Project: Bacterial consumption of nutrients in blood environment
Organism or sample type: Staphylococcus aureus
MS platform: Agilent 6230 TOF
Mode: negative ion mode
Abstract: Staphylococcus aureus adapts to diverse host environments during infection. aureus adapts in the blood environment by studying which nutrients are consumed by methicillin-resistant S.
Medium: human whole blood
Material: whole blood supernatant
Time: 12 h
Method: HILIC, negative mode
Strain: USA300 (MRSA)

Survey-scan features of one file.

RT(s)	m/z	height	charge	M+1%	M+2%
373	690.877	3.3e4	-	-	-
373	894.840	2.7e4	-	-	-
373	1098.801	2.0e4	-	-	-
373	1059.795	1.1e4	-	-	-
373	657.387	9.6e3	-	-	-
373	317.950	9.6e3	-	-	-
373	983.821	8.1e3	1	45	-
373	623.410	7.7e3	-	-	-
373	1037.997	6.6e3	-	-	-
373	794.865	6.5e3	-	-	-
374	793.361	1.1e4	2	148	-
374	1127.783	9.9e3	-	-	-
374	740.854	7.0e3	-	-	-
374	1019.484	6.1e3	-	-	-
375	521.912	1.8e4	1	37	-
375	711.873	7.4e3	-	-	-
375	677.879	6.8e3	-	-	-
377	881.841	8.7e3	-	-	-
378	962.826	2.4e4	-	-	-
378	385.937	1.5e4	-	-	-
378	725.374	1.1e4	-	-	-
378	1161.784	9.6e3	-	-	-
378	997.321	9.0e3	-	-	-
378	1017.815	8.4e3	-	-	-
378	362.940	7.3e3	-	-	-
378	726.877	6.6e3	-	-	-
379	991.808	1.1e4	-	-	-
379	1133.295	1.0e4	-	-	-
379	929.335	9.5e3	-	-	-
379	963.330	9.3e3	-	-	-
379	1012.802	6.7e3	-	-	-
380	758.865	3.2e4	-	-	-
380	622.890	2.9e4	-	-	-
380	657.887	1.8e4	-	-	-
380	1031.317	8.7e3	-	-	-
380	1195.771	8.2e3	-	-	-
381	1093.790	1.1e4	-	-	-
381	759.369	1.0e4	-	-	-
381	1153.790	8.8e3	1	36	-
382	1022.783	6.7e3	1	55	-
